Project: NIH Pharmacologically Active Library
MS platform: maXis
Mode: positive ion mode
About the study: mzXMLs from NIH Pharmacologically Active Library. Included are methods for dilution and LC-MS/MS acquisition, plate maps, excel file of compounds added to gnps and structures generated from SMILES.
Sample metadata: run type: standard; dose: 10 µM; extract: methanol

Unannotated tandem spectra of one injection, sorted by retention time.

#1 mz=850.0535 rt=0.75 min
807.989[999]
449.163[555]
408.985[455]
662.168[455]
429.965[422]
440.039[411]
303.972[400]
501.843[389]
427.768[355]
808.999[344]
599.852[333]
297.916[322]
471.961[322]
805.577[322]

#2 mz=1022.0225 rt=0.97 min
943.986[999]
846.045[428]
683.697[408]
445.710[377]
242.908[347]
338.878[347]
932.981[336]
926.445[306]
713.023[296]
291.761[255]
658.056[235]
940.858[224]
944.978[204]
712.853[194]

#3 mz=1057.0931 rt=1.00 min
943.988[999]
136.075[575]
945.010[366]
132.910[350]
495.705[350]
925.573[308]
944.057[308]
1049.921[291]
789.999[283]
619.885[266]
515.051[258]
655.720[258]
894.009[250]
961.550[250]

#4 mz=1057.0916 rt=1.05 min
943.996[999]
136.075[505]
785.325[325]
1021.928[253]
945.018[247]
944.959[241]
471.006[235]
132.993[229]
832.611[223]
897.942[217]
137.074[211]
194.882[211]
107.967[193]
603.807[193]

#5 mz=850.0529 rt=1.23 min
807.993[999]
808.040[427]
156.949[403]
808.996[354]
278.198[306]
676.975[306]
476.847[290]
635.955[290]
819.170[290]
462.009[274]
335.188[266]
723.789[242]
469.975[234]
680.771[201]

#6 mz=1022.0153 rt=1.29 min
943.981[999]
101.014[484]
946.014[359]
584.677[343]
834.403[343]
822.254[328]
608.786[265]
944.996[258]
674.713[242]
647.358[203]
833.547[172]
148.176[164]
958.326[55]

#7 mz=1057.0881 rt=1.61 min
136.075[999]
944.987[734]
943.960[583]
944.056[469]
221.093[442]
856.038[407]
943.210[407]
204.054[362]
133.989[354]
136.928[327]
943.983[327]
218.082[300]
764.757[292]
159.022[283]

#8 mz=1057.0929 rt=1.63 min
943.994[999]
136.072[470]
945.000[346]
846.758[327]
944.948[313]
349.174[300]
337.202[287]
164.914[261]
713.970[209]
756.984[202]
494.718[196]
974.705[189]
763.614[183]
847.708[176]

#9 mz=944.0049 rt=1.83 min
943.993[999]
565.746[225]
715.762[214]
556.547[181]
679.202[181]
625.696[170]
921.980[154]
673.142[148]
597.777[132]
578.719[82]
931.298[71]
558.333[55]

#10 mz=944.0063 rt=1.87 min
809.734[999]
760.728[942]
677.968[829]
602.081[773]
922.004[754]
648.568[735]
343.218[678]
487.062[678]
836.646[660]
560.758[641]
800.794[641]
725.743[622]
623.214[603]
650.689[584]

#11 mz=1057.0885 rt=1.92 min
136.073[999]
943.983[720]
779.623[360]
772.105[290]
231.975[244]
329.249[244]
945.016[244]
164.914[232]
832.621[226]
622.717[209]
154.084[197]
811.938[197]
945.938[192]
539.800[186]

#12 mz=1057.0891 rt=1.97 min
943.992[999]
136.075[583]
786.730[451]
945.022[409]
130.039[389]
204.113[312]
459.812[312]
226.955[298]
789.742[291]
946.019[278]
881.254[270]
901.881[243]
308.964[236]
875.091[236]

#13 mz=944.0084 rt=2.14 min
944.006[999]
737.701[433]
658.981[412]
750.961[412]
175.035[402]
419.746[391]
579.750[391]
695.719[391]
606.872[319]
809.123[319]
759.033[299]
811.242[299]
628.817[278]
772.129[237]

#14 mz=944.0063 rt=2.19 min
369.954[999]
365.112[767]
195.052[713]
479.863[678]
755.844[678]
823.766[642]
744.886[606]
631.024[589]
922.022[500]
498.727[464]
640.720[464]
361.826[410]
942.152[392]
567.598[374]

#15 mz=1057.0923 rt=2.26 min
943.995[999]
136.074[785]
944.983[304]
858.969[247]
139.053[243]
743.969[228]
128.912[224]
137.079[214]
356.054[195]
871.039[176]
435.176[171]
593.725[166]
713.374[166]
946.005[166]

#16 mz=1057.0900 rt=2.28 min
943.988[999]
136.072[852]
656.148[239]
742.677[212]
944.971[212]
965.789[212]
813.607[207]
187.063[193]
794.655[193]
946.045[193]
910.551[189]
945.094[189]
139.006[184]
257.105[184]

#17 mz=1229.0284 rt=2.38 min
626.801[999]
712.772[917]
277.173[795]
648.953[734]
965.000[713]
1075.541[713]
984.433[652]
872.990[632]
971.357[632]
984.970[611]
601.109[591]
1029.895[591]
245.168[571]
585.153[571]

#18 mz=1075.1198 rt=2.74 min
154.094[999]
157.084[400]
795.851[338]
156.097[284]
906.598[269]
270.982[246]
765.093[246]
829.827[238]
880.741[207]
735.740[200]
945.920[184]
807.165[138]
944.005[108]

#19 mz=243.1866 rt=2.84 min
102.092[999]
123.118[418]
196.112[220]
208.924[210]
178.935[197]
101.023[184]
186.095[177]
184.989[157]
197.103[147]
218.861[147]
103.093[144]
104.076[137]
168.085[127]
202.103[127]

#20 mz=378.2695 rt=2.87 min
360.250[999]
343.245[584]
361.254[493]
274.971[435]
294.193[402]
171.118[389]
209.108[338]
230.099[338]
138.025[325]
313.913[318]
179.839[305]
277.909[292]
117.067[286]
211.157[286]

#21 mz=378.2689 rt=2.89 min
378.266[999]
360.256[520]
182.921[422]
163.112[258]
199.958[235]
289.752[211]
343.244[202]
215.182[192]
184.911[188]
265.136[188]
265.162[183]
237.955[178]
328.224[178]
190.133[169]

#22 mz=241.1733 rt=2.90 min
196.112[999]
168.079[832]
167.074[351]
197.120[305]
145.098[242]
102.093[226]
47.067[196]
140.046[176]
185.114[167]
194.022[163]
140.911[138]
179.108[134]
195.096[113]
101.951[105]

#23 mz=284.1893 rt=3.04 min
145.050[999]
202.108[704]
65.900[343]
137.019[325]
146.046[319]
85.119[307]
143.108[307]
123.120[289]
99.046[277]
144.081[277]
185.108[247]
100.050[223]
136.896[217]
264.932[217]

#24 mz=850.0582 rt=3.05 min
808.009[999]
107.963[529]
123.112[480]
485.287[460]
793.147[441]
685.754[421]
768.450[411]
323.210[382]
284.187[372]
631.895[372]
769.460[362]
319.137[353]
367.261[353]
442.967[343]

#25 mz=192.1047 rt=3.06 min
150.088[999]
192.103[765]
134.057[428]
108.079[288]
110.089[259]
132.080[259]
173.871[209]
106.061[189]
130.064[179]
135.064[179]
135.956[174]
133.057[169]
134.946[119]
131.955[80]

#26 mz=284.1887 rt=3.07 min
145.050[999]
202.106[662]
123.119[626]
143.089[440]
103.103[285]
128.112[248]
101.026[243]
98.976[228]
169.091[223]
102.091[212]
184.092[207]
152.854[197]
95.091[166]
228.108[166]

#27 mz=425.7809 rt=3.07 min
202.110[999]
285.181[500]
184.134[444]
305.045[288]
256.149[278]
101.024[257]
225.097[247]
278.846[237]
148.018[227]
285.068[227]
312.153[227]
324.223[227]
284.689[222]
145.048[217]

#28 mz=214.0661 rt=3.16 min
119.073[999]
118.066[838]
154.041[291]
120.077[194]
155.030[144]
117.059[138]
104.052[112]
156.037[91]
102.043[67]
138.993[66]
137.012[59]
93.062[54]
91.054[53]
75.024[51]

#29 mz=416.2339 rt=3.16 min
145.050[999]
202.110[321]
123.114[229]
48.075[190]
217.124[190]
159.061[172]
320.140[152]
87.905[140]
241.122[140]
76.919[131]
126.996[131]
202.151[125]
99.044[119]
299.023[119]

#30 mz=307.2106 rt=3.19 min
116.107[999]
202.106[860]
123.117[711]
102.092[513]
145.049[497]
216.123[401]
98.964[326]
61.030[305]
62.936[289]
159.073[278]
116.044[272]
128.111[267]
91.064[262]
136.075[256]

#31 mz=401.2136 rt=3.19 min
174.091[999]
401.215[637]
240.126[529]
228.113[356]
188.116[351]
209.100[297]
162.097[286]
322.150[259]
161.090[248]
267.065[243]
146.909[238]
147.165[232]
176.095[227]
380.755[227]

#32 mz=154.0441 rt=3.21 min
118.065[999]
119.073[301]
104.048[222]
91.055[161]
138.999[131]
102.044[113]
138.006[88]
54.994[85]
103.047[80]
115.054[80]
125.010[80]
111.871[78]
117.055[76]
119.004[76]

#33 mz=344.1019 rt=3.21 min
227.965[999]
271.008[985]
229.961[765]
273.004[641]
255.984[285]
226.983[235]
228.977[232]
213.950[160]
148.061[141]
272.015[127]
257.979[114]
184.948[113]
186.943[107]
211.957[102]

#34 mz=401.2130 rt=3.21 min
174.093[999]
159.068[391]
240.122[363]
241.123[321]
188.106[272]
228.124[272]
383.183[262]
244.085[210]
71.066[206]
154.047[206]
162.090[206]
115.060[203]
200.116[203]
315.386[192]

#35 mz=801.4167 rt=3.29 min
401.207[999]
174.089[411]
358.161[237]
315.821[229]
356.084[199]
345.972[195]
440.082[186]
651.051[186]
175.104[182]
228.112[178]
421.171[174]
761.905[174]
400.215[169]
193.886[165]

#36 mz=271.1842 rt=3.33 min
184.112[999]
198.128[673]
183.103[524]
185.124[519]
271.180[381]
213.152[265]
243.094[254]
119.082[248]
143.835[248]
158.090[248]
211.001[248]
116.108[232]
208.815[226]
188.913[221]

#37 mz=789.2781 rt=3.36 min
190.085[999]
406.122[368]
376.113[149]
191.089[93]
407.127[92]
212.069[55]

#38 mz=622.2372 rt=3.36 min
190.087[999]
239.085[719]
240.090[432]
311.106[402]
376.124[305]
65.023[299]
329.989[292]
191.089[286]
164.944[262]
543.125[244]
122.070[238]
406.107[225]
406.136[225]
329.964[207]

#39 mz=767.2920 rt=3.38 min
384.142[999]
323.090[272]
190.086[270]
385.150[178]
335.093[142]
293.089[115]
188.066[85]
295.102[71]
191.091[67]
324.092[63]
312.103[62]
175.067[61]
289.091[59]
149.053[58]

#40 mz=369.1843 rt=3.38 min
174.090[999]
175.096[357]
178.084[342]
160.067[267]
159.071[265]
176.103[265]
208.095[220]
369.186[182]
188.106[175]
212.107[151]
156.067[142]
186.089[142]
327.139[137]
305.166[135]

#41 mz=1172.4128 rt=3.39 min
406.126[999]
190.084[552]
191.088[294]
407.127[182]
376.119[159]
945.038[136]
1007.491[70]
73.062[63]
90.040[61]
158.964[60]
323.206[60]
863.419[60]
391.128[58]
102.919[55]

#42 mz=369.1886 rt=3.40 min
174.094[999]
175.095[453]
199.086[368]
159.072[361]
282.129[335]
160.069[322]
190.874[309]
135.046[289]
149.146[276]
367.166[270]
145.074[263]
359.246[263]
164.988[256]
323.217[256]

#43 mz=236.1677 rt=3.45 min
114.128[999]
99.107[623]
105.039[333]
99.010[327]
190.921[308]
84.087[290]
101.112[271]
170.931[234]
115.126[222]
114.851[210]
174.922[197]
107.076[185]
194.916[185]
207.099[148]

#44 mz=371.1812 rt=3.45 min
180.062[999]
223.104[858]
206.086[619]
181.065[489]
123.121[478]
296.057[467]
225.160[445]
300.864[445]
211.122[434]
309.217[369]
352.197[358]
353.101[358]
164.061[348]
208.930[348]

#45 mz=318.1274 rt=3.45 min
274.023[999]
167.070[794]
276.020[341]
166.065[243]
244.894[239]
159.043[230]
168.075[230]
247.994[205]
154.015[201]
248.907[196]
167.150[192]
125.121[188]
64.917[184]
180.085[184]

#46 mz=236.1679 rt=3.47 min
114.127[999]
105.036[196]
115.133[110]
98.099[102]
99.113[100]
164.901[100]
213.934[100]
68.993[98]
162.089[92]
102.936[89]
168.930[81]
134.974[73]
138.966[69]
170.045[69]

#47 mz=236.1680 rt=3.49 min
114.128[999]
115.134[126]
105.032[111]
99.106[45]

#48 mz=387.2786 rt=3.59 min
205.133[999]
178.122[552]
205.055[545]
119.052[398]
171.079[328]
271.139[321]
224.164[314]
320.813[293]
151.087[265]
336.910[265]
206.136[230]
175.868[210]
324.119[210]
340.852[203]

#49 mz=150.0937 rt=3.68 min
106.068[999]
107.078[673]
148.028[463]
116.927[273]

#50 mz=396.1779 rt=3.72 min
189.065[999]
146.023[397]
92.120[310]
135.007[233]
147.025[233]
206.146[224]
153.058[214]
295.198[214]
139.009[201]
162.076[201]
320.896[201]
275.123[196]
190.061[192]
121.104[182]

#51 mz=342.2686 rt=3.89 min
227.972[999]
97.061[644]
303.070[599]
203.165[588]
201.876[544]
198.971[533]
118.066[500]
323.862[477]
271.004[466]
228.969[455]
289.176[455]
167.088[444]
211.936[444]
109.081[433]

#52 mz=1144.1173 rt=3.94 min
223.091[999]
125.973[229]
943.988[224]
224.100[178]
435.235[168]
173.048[163]
945.995[153]
277.140[148]
503.754[138]
716.392[133]
772.024[122]
1006.988[117]
993.555[112]
944.973[102]

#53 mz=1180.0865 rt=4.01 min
259.057[999]
943.998[445]
864.632[420]
64.999[395]
628.388[378]
852.066[378]
258.176[369]
635.192[361]
534.676[319]
638.678[311]
753.506[311]
500.797[302]
811.328[302]
946.026[302]

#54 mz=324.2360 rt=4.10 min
167.088[999]
195.078[950]
178.078[749]
152.066[733]
179.086[576]
166.075[548]
100.111[532]
165.068[532]
141.070[407]
194.075[369]
118.042[353]
101.128[315]
132.973[293]
203.160[293]

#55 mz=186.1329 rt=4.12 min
128.964[999]
170.967[521]
143.067[510]
100.066[391]
116.970[391]
157.076[391]

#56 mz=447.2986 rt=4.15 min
165.103[999]
184.135[982]
171.108[949]
396.968[849]
176.942[816]
407.972[799]
344.319[683]
381.001[649]
311.254[633]
339.127[633]
417.266[600]
389.257[583]
322.134[566]
415.281[566]

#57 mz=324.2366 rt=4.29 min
324.233[999]
178.077[985]
167.086[832]
195.081[640]
100.112[516]
166.073[416]
165.066[413]
145.066[351]
152.063[320]
180.092[249]
208.088[241]
153.067[217]
190.077[215]
86.096[210]

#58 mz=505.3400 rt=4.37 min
505.335[999]
147.112[149]
398.262[143]
334.919[123]
262.141[118]
110.091[110]
497.236[110]
437.938[105]
328.301[97]
381.906[97]
397.151[97]
319.831[95]
393.037[95]
448.282[95]

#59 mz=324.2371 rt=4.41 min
324.232[999]
167.084[688]
178.076[599]
195.079[365]
179.083[339]
165.070[314]
152.062[261]
100.113[213]
145.065[153]
166.076[139]
168.087[132]
223.110[104]
101.118[95]
105.070[95]

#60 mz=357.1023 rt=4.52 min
233.076[999]
280.070[677]
248.100[583]
234.085[385]
309.146[302]
247.097[270]
205.067[255]
251.905[255]
198.197[250]
324.180[239]
144.090[229]
173.008[229]
246.085[229]
161.082[224]
